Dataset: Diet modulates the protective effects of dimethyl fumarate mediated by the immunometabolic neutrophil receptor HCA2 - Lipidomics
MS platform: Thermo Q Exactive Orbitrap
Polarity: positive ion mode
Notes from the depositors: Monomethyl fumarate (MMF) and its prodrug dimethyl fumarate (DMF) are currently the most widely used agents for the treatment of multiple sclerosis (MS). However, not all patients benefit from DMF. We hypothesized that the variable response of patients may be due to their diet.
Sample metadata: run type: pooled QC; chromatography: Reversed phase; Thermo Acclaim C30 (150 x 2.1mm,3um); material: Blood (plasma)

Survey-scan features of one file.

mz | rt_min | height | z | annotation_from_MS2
785.655 | 13.32 | 2.3e7 | 1 | SM 40:2;O2, C45H89N2O6P [M+H]+
838.631 | 13.32 | 1.8e7 | 1 |
836.614 | 13.32 | 1.7e7 | 1 |
610.540 | 13.36 | 2.8e7 | 1 |
799.671 | 13.88 | 1.6e7 | 1 | C46H92N2O6P+
802.633 | 14.29 | 1.3e7 | 1 | PC 37:1, C45H88NO8P [M+H]+
832.242 | 14.35 | 1.6e7 | 1 |
548.504 | 14.48 | 1.6e8 | 1 |
475.414 | 14.48 | 3.4e7 | 1 |
553.458 | 14.48 | 2.8e7 | 1 |
419.351 | 14.48 | 1.5e7 | 1 |
799.668 | 14.58 | 1.4e7 | 1 | C46H92N2O6P+
617.511 | 14.62 | 3.2e7 | 1 |
643.526 | 14.66 | 2.7e7 | 1 |
628.551 | 14.70 | 5.4e7 | 1 | TG 34:0, C37H70O6 [M+NH4]+
1254.043 | 14.70 | 1.1e7 | 1 |
603.534 | 14.70 | 1.0e7 | 1 | C39H72O5 [M+H-H2O]+
633.506 | 14.73 | 6.7e7 | 1 | C37H70NaO6+
1244.023 | 14.73 | 2.0e7 | 1 |
813.684 | 14.86 | 6.3e8 | 1 | C47H94N2O6P+
835.664 | 14.86 | 1.8e8 | 1 | C47H93N2O6P [M+Na]+
1648.341 | 14.86 | 2.7e7 | 1 |
824.651 | 14.86 | 2.0e7 | 1 | C48H91NO7P+
903.652 | 14.86 | 1.4e7 | 1 |
1626.360 | 14.86 | 9.4e6 | 1 |
1484.918 | 14.90 | 1.9e7 | 1 |
1501.945 | 14.90 | 1.0e7 | 1 |
772.274 | 15.01 | 9.0e6 | 1 |
790.632 | 15.05 | 2.5e7 | 1 | C44H89NO8P+
816.647 | 15.05 | 2.5e7 | 1 | C46H90NO8P [M+H]+
787.670 | 15.15 | 1.1e8 | 1 |
809.651 | 15.15 | 3.3e7 | 1 |
832.664 | 15.27 | 2.6e7 | 1 |
806.650 | 15.49 | 1.5e7 | 1 |
813.687 | 15.55 | 2.7e7 | 1 | C47H93N2O6P [M+H]+
647.461 | 15.66 | 1.1e7 | 1 |
823.666 | 16.05 | 1.3e7 | 1 |
801.686 | 16.07 | 5.0e7 | 1 |
846.293 | 16.15 | 9.2e6 | 1 |
656.581 | 16.35 | 2.6e8 | 1 | TG 36:0, C39H74O6 [M+NH4]+
661.536 | 16.35 | 1.7e8 | 1 | C39H74NaO6+
1300.084 | 16.35 | 1.3e8 | 1 |
439.377 | 16.35 | 5.6e7 | 1 |
1295.129 | 16.35 | 1.2e7 | 1 | C78H152NO12+
677.509 | 16.38 | 1.2e7 | 1 |
684.611 | 16.38 | 9.8e6 | 1 |
630.618 | 16.53 | 1.1e7 | 1 | Cer 42:2;O2, C42H81NO3 [M+H-H2O]+
670.611 | 16.56 | 1.8e7 | 1 |
815.700 | 16.80 | 1.3e8 | 1 | C47H96N2O6P+
837.681 | 16.80 | 3.6e7 | 1 |
834.679 | 16.94 | 1.7e7 | 1 |
1356.146 | 17.62 | 1.6e8 | 1 |
1351.190 | 17.62 | 2.6e7 | 1 |
705.540 | 17.62 | 1.2e7 | 1 |
684.612 | 17.64 | 3.8e8 | 1 | TG 38:0, C41H78O6 [M+NH4]+
689.566 | 17.64 | 1.9e8 | 1 | C41H78NaO6+
467.408 | 17.64 | 1.0e8 | 1 | C29H55O4+
439.376 | 17.64 | 3.4e7 | 1 |
1382.161 | 17.68 | 2.6e7 | 1 |
493.423 | 17.68 | 1.1e7 | 1 | C31H57O4+
710.627 | 17.71 | 5.1e7 | 1 | TG 40:1, C43H80O6 [M+NH4]+
715.582 | 17.71 | 3.1e7 | 1 | C43H80O6 [M+Na]+
495.439 | 17.71 | 9.6e6 | 1 |
741.599 | 17.86 | 3.6e7 | 1 |
736.645 | 17.86 | 3.2e7 | 1 |
672.627 | 17.98 | 2.4e7 | 1 |
632.634 | 17.98 | 1.3e7 | 1 | Cer 42:1;O2, C42H83NO3 [M+H-H2O]+
817.610 | 18.42 | 3.2e7 | 1 |
812.655 | 18.42 | 1.6e7 | 1 |
795.629 | 18.42 | 1.3e7 | 1 |
966.753 | 18.62 | 1.1e7 | 1 | C63H96O6 [M+NH4]+
712.643 | 18.68 | 4.3e8 | 1 | TG 40:0, C43H82O6 [M+NH4]+
738.659 | 18.68 | 3.0e8 | 1 |
717.598 | 18.68 | 1.4e8 | 1 |
495.439 | 18.68 | 1.1e8 | 1 |
1412.208 | 18.68 | 9.1e7 | 1 |
743.613 | 18.68 | 8.9e7 | 1 |
521.455 | 18.68 | 8.4e7 | 1 | C33H62O5 [M+H-H2O]+
1438.224 | 18.68 | 8.4e7 | 1 |
467.408 | 18.68 | 4.6e7 | 1 | C29H55O4+
439.377 | 18.68 | 3.2e7 | 1 |
1407.253 | 18.68 | 2.6e7 | 1 |
1433.268 | 18.68 | 2.1e7 | 1 |
1464.239 | 18.68 | 2.0e7 | 1 |
764.675 | 18.84 | 4.8e7 | 1 |
769.629 | 18.84 | 3.6e7 | 1 |
942.753 | 18.87 | 3.2e7 | 1 | TG 58:11, C61H96O6 [M+NH4]+
992.768 | 18.87 | 2.9e7 | 1 | C65H98O6 [M+NH4]+
947.708 | 18.91 | 2.0e7 | 1 |
997.723 | 18.91 | 1.7e7 | 1 |
790.690 | 18.91 | 1.2e7 | 1 | TG 46:3, C49H88O6 [M+NH4]+
816.707 | 19.00 | 6.0e7 | 1 |
821.661 | 19.00 | 4.2e7 | 1 |
968.769 | 19.16 | 8.6e7 | 1 | TG 60:12, C63H98O6 [M+NH4]+
973.723 | 19.16 | 4.8e7 | 1 |
918.753 | 19.18 | 5.7e7 | 1 |
923.708 | 19.18 | 3.0e7 | 1 |
873.693 | 19.30 | 1.1e7 | 1 |
892.738 | 19.30 | 1.0e7 | 1 | TG 54:8, C57H94O6 [M+NH4]+
894.753 | 19.40 | 1.4e8 | 1 |
899.708 | 19.40 | 4.9e7 | 1 |
944.769 | 19.45 | 4.8e8 | 1 |
949.723 | 19.45 | 1.4e8 | 1 |
842.721 | 19.45 | 1.3e7 | 1 |
1876.457 | 19.45 | 1.1e7 | 1 |
965.696 | 19.45 | 1.1e7 | 1 |
816.705 | 19.45 | 1.0e7 | 1 |
994.783 | 19.53 | 4.1e7 | 1 | C65H104NO6+
1698.379 | 19.53 | 9.9e6 | 1 |
766.690 | 19.56 | 3.6e8 | 1 | TG 44:1, C47H88O6 [M+NH4]+
740.675 | 19.56 | 3.3e8 | 1 |
745.630 | 19.56 | 9.6e7 | 1 |
771.645 | 19.56 | 9.4e7 | 1 | C47H88O6 [M+Na]+
495.439 | 19.56 | 5.9e7 | 1 |
1494.287 | 19.56 | 5.8e7 | 1 |
549.486 | 19.56 | 5.1e7 | 1 | C35H66O5 [M+H-H2O]+
467.408 | 19.56 | 4.8e7 | 1 | C29H55O4+
521.455 | 19.56 | 4.5e7 | 1 | C33H62O5 [M+H-H2O]+
868.737 | 19.56 | 4.5e7 | 1 |
1468.271 | 19.56 | 3.9e7 | 1 |
1520.302 | 19.56 | 2.9e7 | 1 |
1489.331 | 19.56 | 1.9e7 | 1 |
1463.316 | 19.56 | 1.2e7 | 1 |
968.768 | 19.56 | 1.1e7 | 1 |
1515.347 | 19.56 | 9.6e6 | 1 |
523.471 | 19.60 | 5.8e7 | 1 |
1546.318 | 19.64 | 1.2e7 | 1 |
920.769 | 19.67 | 3.9e8 | 1 | TG 56:8, C59H98O6 [M+NH4]+
818.722 | 19.67 | 2.0e8 | 1 |
792.706 | 19.67 | 1.4e8 | 1 |
823.677 | 19.67 | 4.7e7 | 1 |
797.661 | 19.67 | 3.6e7 | 1 |
519.440 | 19.67 | 1.4e7 | 1 |
970.784 | 19.72 | 1.7e8 | 1 | C63H104NO6+
925.723 | 19.72 | 8.5e7 | 1 |
975.739 | 19.76 | 3.9e7 | 1 |
844.738 | 19.81 | 1.3e8 | 1 | TG 50:4, C53H94O6 [M+NH4]+
849.693 | 19.81 | 3.8e7 | 1 |
876.712 | 19.81 | 3.6e7 | - |
573.487 | 19.81 | 1.0e7 | 1 |
901.723 | 19.90 | 2.0e8 | 1 |
599.502 | 19.90 | 6.6e7 | 1 |
1780.457 | 19.90 | 3.3e7 | 1 |
1775.502 | 19.90 | 1.3e7 | 1 |
1754.441 | 19.90 | 1.0e7 | 1 |
917.697 | 19.90 | 9.7e6 | 1 |
896.770 | 19.95 | 1.1e9 | 1 | TG 54:6, C57H98O6 [M+NH4]+
996.799 | 19.95 | 2.7e7 | 1 | TG 62:12, C65H102O6 [M+NH4]+
879.743 | 19.95 | 2.5e7 | 1 |
1022.815 | 19.95 | 1.0e7 | 1 |
946.784 | 19.99 | 6.1e8 | 1 |
870.754 | 19.99 | 2.7e8 | 1 | TG 52:5, C55H96O6 [M+NH4]+
1804.457 | 19.99 | 1.2e7 | 1 |
1830.472 | 19.99 | 1.1e7 | 1 |
597.487 | 19.99 | 9.2e6 | 1 |
951.739 | 20.04 | 9.5e7 | 1 |
875.709 | 20.04 | 5.6e7 | - |
858.754 | 20.13 | 2.4e7 | 1 | TG 51:4, C54H96O6 [M+NH4]+
884.770 | 20.13 | 1.8e7 | 1 |
998.815 | 20.17 | 3.2e7 | 1 |
977.755 | 20.17 | 1.7e7 | 1 |
1807.476 | 20.17 | 1.2e7 | - |
1833.491 | 20.17 | 1.0e7 | - |
922.784 | 20.22 | 8.5e8 | 1 |
794.722 | 20.22 | 5.8e8 | 1 |
972.800 | 20.22 | 1.4e8 | 1 | TG 60:10, C63H102O6 [M+NH4]+
927.739 | 20.22 | 1.1e8 | 1 |
799.677 | 20.22 | 7.4e7 | 1 |
521.456 | 20.22 | 7.2e7 | 1 | C33H62O5 [M+H-H2O]+
825.693 | 20.22 | 5.1e7 | 1 |
1572.414 | 20.22 | 2.0e7 | 1 |
1704.424 | 20.22 | 1.8e7 | 1 |
1678.410 | 20.22 | 1.8e7 | 1 |
623.502 | 20.22 | 1.2e7 | 1 |
1699.474 | 20.22 | 1.1e7 | 1 |
1730.440 | 20.22 | 1.1e7 | 1 |
906.762 | 20.22 | 9.3e6 | - |
820.738 | 20.26 | 4.4e8 | 1 |
768.707 | 20.26 | 2.6e8 | 1 |
495.440 | 20.26 | 5.9e7 | 1 |
549.487 | 20.26 | 5.5e7 | 1 |
577.518 | 20.26 | 4.4e7 | 1 | C37H69O4+
773.662 | 20.26 | 3.7e7 | 1 |
523.472 | 20.26 | 3.5e7 | 1 |
551.503 | 20.26 | 2.6e7 | 1 |
1628.396 | 20.26 | 2.2e7 | 1 |
1602.381 | 20.26 | 2.1e7 | 1 |
1597.426 | 20.26 | 1.3e7 | 1 |
1623.441 | 20.26 | 1.2e7 | 1 |
1757.461 | 20.26 | 1.1e7 | - |
846.754 | 20.31 | 6.6e8 | 1 | TG 50:3, C53H96O6 [M+NH4]+
851.708 | 20.31 | 7.8e7 | 1 | C53H96O6 [M+Na]+
573.487 | 20.31 | 4.2e7 | 1 |
547.471 | 20.31 | 2.5e7 | 1 | C35H64O5 [M+H-H2O]+
1654.412 | 20.31 | 2.2e7 | 1 |
1675.470 | 20.31 | 1.4e7 | 1 |
1649.455 | 20.31 | 1.4e7 | 1 |
601.518 | 20.36 | 1.5e8 | 1 |
1701.486 | 20.36 | 2.0e7 | 1 |
1706.439 | 20.36 | 1.8e7 | 1 |
898.785 | 20.40 | 2.3e9 | 1 |
872.770 | 20.40 | 2.2e9 | 1 |
877.725 | 20.40 | 1.6e8 | 1 |
903.740 | 20.40 | 1.6e8 | 1 |
575.503 | 20.40 | 1.4e8 | 1 | C37H67O4+
599.503 | 20.40 | 1.2e8 | 1 |
1758.474 | 20.40 | 5.7e7 | 1 |
1753.520 | 20.40 | 5.6e7 | 1 |
855.744 | 20.40 | 4.8e7 | 1 |
1727.505 | 20.40 | 4.2e7 | 1 |
1732.459 | 20.40 | 4.1e7 | 1 |
881.759 | 20.40 | 3.7e7 | 1 |
1779.534 | 20.40 | 3.6e7 | 1 |
1784.488 | 20.40 | 2.6e7 | 1 |
1803.536 | 20.40 | 1.1e7 | 1 |
948.800 | 20.45 | 3.3e8 | 1 |
974.814 | 20.45 | 5.7e7 | 1 | C63H108NO6+
953.755 | 20.45 | 2.7e7 | 1 |
1808.486 | 20.45 | 1.2e7 | 1 |
910.784 | 20.45 | 1.1e7 | 1 |
1783.472 | 20.45 | 9.7e6 | - |
808.738 | 20.49 | 1.4e7 | 1 |
1000.831 | 20.53 | 2.5e7 | 1 |
929.755 | 20.58 | 1.0e8 | 1 |
860.770 | 20.58 | 8.1e7 | 1 |
886.786 | 20.58 | 4.7e7 | 1 | TG 53:4, C56H100O6 [M+NH4]+
955.770 | 20.58 | 2.1e7 | 1 |
1810.502 | 20.58 | 1.5e7 | 1 |
865.726 | 20.58 | 1.4e7 | 1 |
1836.519 | 20.58 | 9.9e6 | 1 |
924.801 | 20.63 | 6.0e8 | 1 | TG 56:6, C59H102O6 [M+NH4]+
625.519 | 20.63 | 1.3e7 | 1 | C41H70O5 [M+H-H2O]+
1806.553 | 20.63 | 1.2e7 | 1 |
907.775 | 20.63 | 9.3e6 | - | C59H102O6 [M+H]+
829.799 | 20.67 | 8.1e8 | 1 |
570.547 | 20.67 | 1.5e8 | 1 |
834.754 | 20.67 | 7.3e7 | 1 | TG 49:2, C52H96O6 [M+NH4]+
976.831 | 20.67 | 4.8e7 | 1 | TG 60:8, C63H106O6 [M+NH4]+
1660.542 | 20.67 | 3.8e7 | - |
1665.489 | 20.67 | 3.4e7 | 1 |
1756.543 | 20.67 | 1.5e7 | - |
1761.492 | 20.67 | 1.4e7 | - |
912.800 | 20.67 | 1.4e7 | 1 | TG 55:5, C58H102O6 [M+NH4]+
1735.475 | 20.67 | 1.1e7 | - |
1729.521 | 20.67 | 1.0e7 | 1 |
569.541 | 20.67 | 1.0e7 | - |
848.771 | 20.72 | 1.3e9 | 1 | TG 50:2, C53H98O6 [M+NH4]+
822.755 | 20.72 | 5.3e8 | 1 | TG 48:1, C51H96O6 [M+NH4]+
950.816 | 20.72 | 2.1e8 | 1 | TG 58:7, C61H104O6 [M+NH4]+
549.488 | 20.72 | 1.3e8 | 1 |
603.534 | 20.72 | 1.0e8 | 1 | C39H72O5 [M+H-H2O]+
853.725 | 20.72 | 9.9e7 | 1 | C53H98O6 [M+Na]+
523.472 | 20.72 | 7.0e7 | 1 | C33H64O5 [M+H-H2O]+
828.793 | 20.72 | 4.5e7 | - |
1679.506 | 20.72 | 4.1e7 | 1 |
1685.462 | 20.72 | 3.2e7 | - |
827.710 | 20.72 | 2.8e7 | 1 | C51H96O6 [M+Na]+
1653.491 | 20.72 | 2.4e7 | - |
1686.551 | 20.72 | 2.0e7 | 1 |
1655.498 | 20.72 | 1.7e7 | - |
1782.554 | 20.72 | 1.4e7 | - |
1691.505 | 20.72 | 1.3e7 | 1 |
1627.473 | 20.72 | 1.1e7 | - |
1717.518 | 20.72 | 9.2e6 | 1 |
874.786 | 20.76 | 3.6e9 | 1 |
900.801 | 20.76 | 1.7e9 | 1 |
601.519 | 20.76 | 2.7e8 | 1 | C39H70O5 [M+H-H2O]+
575.503 | 20.76 | 2.5e8 | 1 | C37H67O4+
577.519 | 20.76 | 1.9e8 | 1 | C37H69O4+
796.739 | 20.76 | 1.2e8 | 1 | TG 46:0, C49H94O6 [M+NH4]+
1731.537 | 20.76 | 1.2e8 | 1 |
1705.522 | 20.76 | 7.3e7 | 1 |
1757.552 | 20.76 | 7.2e7 | 1 |
1710.474 | 20.76 | 4.0e7 | 1 |
551.504 | 20.76 | 3.7e7 | 1 | C35H67O4+
1783.566 | 20.76 | 3.2e7 | 1 |
857.759 | 20.76 | 2.5e7 | 1 |
879.741 | 20.81 | 1.7e8 | 1 |
1736.490 | 20.81 | 6.9e7 | 1 |
1762.505 | 20.81 | 4.6e7 | 1 |
884.779 | 20.81 | 1.1e7 | - |
905.756 | 20.85 | 1.0e8 | 1 |
1788.521 | 20.85 | 1.8e7 | 1 |
926.816 | 20.90 | 5.0e8 | 1 |
688.603 | 20.90 | 2.2e7 | 1 | CE 20:5, C47H74O2 [M+NH4]+
627.535 | 20.90 | 1.1e7 | 1 | C41H72O5 [M+H-H2O]+
1814.534 | 20.90 | 9.1e6 | 1 |
862.787 | 20.94 | 1.1e8 | 1 |
888.802 | 20.94 | 9.8e7 | 1 | TG 53:3, C56H102O6 [M+NH4]+
931.771 | 20.94 | 6.0e7 | 1 |
836.771 | 20.94 | 3.6e7 | 1 | TG 49:1, C52H98O6 [M+NH4]+
957.788 | 20.94 | 2.4e7 | 1 |
867.741 | 20.94 | 1.7e7 | - |
893.758 | 20.94 | 1.7e7 | 1 |
810.755 | 20.94 | 1.1e7 | 1 |
952.832 | 20.99 | 1.7e8 | 1 |
978.847 | 20.99 | 4.1e7 | 1 | TG 60:7, C63H108O6 [M+NH4]+
914.816 | 20.99 | 3.3e7 | 1 | TG 55:4, C58H104O6 [M+NH4]+
714.619 | 21.04 | 6.0e8 | 1 | CE 22:6, C49H76O2 [M+NH4]+
1578.342 | 21.04 | 2.1e7 | 1 |
1284.145 | 21.04 | 2.0e7 | 1 |
876.803 | 21.07 | 3.9e9 | 1 |
902.817 | 21.07 | 1.5e9 | 1 |
577.519 | 21.07 | 5.1e8 | 1 | C37H69O4+
603.535 | 21.07 | 3.6e8 | 1 | C39H71O4+
881.756 | 21.07 | 2.7e8 | 1 |
1735.569 | 21.07 | 9.2e7 | 1 |
1740.524 | 21.07 | 6.8e7 | 1 |
1709.554 | 21.07 | 5.2e7 | - |
1761.585 | 21.07 | 4.6e7 | 1 |
1766.539 | 21.07 | 4.0e7 | - |
1573.386 | 21.07 | 2.9e7 | 1 |
1155.079 | 21.07 | 2.7e7 | 1 |
859.775 | 21.07 | 1.5e7 | 1 | C55H102O6 [M+H]+
877.716 | 21.07 | 1.4e7 | 1 |
1787.600 | 21.07 | 1.4e7 | - |
850.787 | 21.12 | 1.0e9 | 1 |
824.770 | 21.12 | 1.1e8 | 1 |
907.771 | 21.12 | 1.1e8 | 1 | C57H104NaO6+
551.503 | 21.12 | 7.3e7 | 1 |
855.742 | 21.12 | 6.2e7 | 1 |
1714.509 | 21.12 | 4.1e7 | 1 |
1768.547 | 21.12 | 3.1e7 | - |
629.551 | 21.12 | 1.7e7 | 1 |
1793.559 | 21.12 | 1.7e7 | - |
606.554 | 21.12 | 1.3e7 | - |
928.832 | 21.16 | 2.8e8 | 1 | TG 56:4, C59H106O6 [M+NH4]+
954.847 | 21.16 | 5.8e7 | 1 |
664.603 | 21.16 | 5.0e7 | - |
933.787 | 21.16 | 2.5e7 | 1 | C59H106O6 [M+Na]+
1311.171 | 21.16 | 2.4e7 | - |
601.519 | 21.16 | 2.0e7 | 1 |
829.726 | 21.16 | 1.0e7 | - |
1337.188 | 21.21 | 5.6e7 | 1 |
980.860 | 21.21 | 1.0e7 | 1 | C63H114NO6+
690.619 | 21.25 | 1.9e9 | 1 | CE 20:4, C47H76O2 [M+NH4]+
369.351 | 21.25 | 1.4e9 | 1 |
1363.205 | 21.25 | 1.4e9 | 1 |
695.573 | 21.25 | 3.5e8 | 1 |
890.817 | 21.25 | 6.3e7 | 1 | TG 53:2, C56H104O6 [M+NH4]+
673.592 | 21.25 | 6.1e7 | 1 |
2035.785 | 21.25 | 3.8e7 | 1 |
1041.936 | 21.25 | 3.5e7 | 1 |
864.801 | 21.25 | 2.5e7 | 1 |
916.832 | 21.25 | 2.0e7 | 1 |
1368.156 | 21.30 | 8.0e7 | 1 |
2040.736 | 21.30 | 1.3e7 | 1 |
1389.218 | 21.34 | 6.9e7 | 1 |
904.833 | 21.39 | 6.5e8 | 1 |
930.848 | 21.39 | 2.2e8 | 1 |
716.634 | 21.39 | 1.4e8 | 1 | CE 22:5, C49H78O2 [M+NH4]+
909.788 | 21.39 | 8.4e7 | 1 |
883.773 | 21.39 | 5.8e7 | 1 |
605.550 | 21.39 | 5.6e7 | 1 | C39H73O4+
704.634 | 21.39 | 4.8e7 | 1 |
721.589 | 21.39 | 4.5e7 | 1 |
383.367 | 21.39 | 3.4e7 | 1 |
935.803 | 21.39 | 2.7e7 | 1 |
631.566 | 21.39 | 2.2e7 | 1 | C41H75O4+
878.818 | 21.43 | 4.1e8 | 1 |
852.802 | 21.43 | 7.3e7 | 1 |
1313.188 | 21.43 | 7.2e7 | 1 |
956.863 | 21.43 | 3.4e7 | 1 | TG 58:4, C61H110O6 [M+NH4]+
1327.202 | 21.43 | 2.2e7 | - |
709.589 | 21.43 | 2.1e7 | 1 |
579.535 | 21.43 | 2.1e7 | 1 | C37H71O4+
675.607 | 21.43 | 1.4e7 | 1 |
857.757 | 21.43 | 1.1e7 | 1 |
982.878 | 21.43 | 9.3e6 | 1 |
1289.189 | 21.48 | 4.2e8 | 1 |
1937.771 | 21.48 | 7.0e7 | 1 |
1339.202 | 21.48 | 2.3e7 | 1 |
1294.144 | 21.48 | 2.1e7 | 1 |
1272.161 | 21.48 | 1.2e7 | 1 |
666.619 | 21.53 | 1.3e9 | 1 |
369.351 | 21.53 | 1.3e9 | 1 | C27H45+
1315.205 | 21.53 | 1.2e9 | 1 | C90H156NO4+
671.573 | 21.53 | 1.9e8 | 1 |
1963.786 | 21.53 | 8.7e7 | 1 |
1017.936 | 21.53 | 8.7e7 | 1 |
1911.755 | 21.53 | 3.9e7 | 1 |
1298.179 | 21.53 | 2.2e7 | 1 |
1237.156 | 21.53 | 2.2e7 | 1 |
649.592 | 21.53 | 1.9e7 | - |
1943.725 | 21.53 | 1.4e7 | 1 |
719.651 | 21.53 | 9.0e6 | 1 |
1341.218 | 21.57 | 2.1e8 | 1 |
692.634 | 21.57 | 1.8e8 | 1 |
1320.157 | 21.57 | 7.4e7 | 1 |
1968.735 | 21.57 | 1.8e7 | 1 |
1989.800 | 21.57 | 1.4e7 | 1 |
918.848 | 21.57 | 9.2e6 | 1 | TG 55:2, C58H108O6 [M+NH4]+
697.589 | 21.62 | 6.5e7 | 1 |
1346.172 | 21.62 | 3.2e7 | 1 |
1368.238 | 21.62 | 2.8e7 | 1 |
888.838 | 21.62 | 1.1e7 | 1 | C57H110NO5+
1329.219 | 21.67 | 3.9e7 | 1 |
680.633 | 21.67 | 2.7e7 | 1 |
383.367 | 21.67 | 2.6e7 | 1 | C28H47+
1304.208 | 21.67 | 2.5e7 | - |
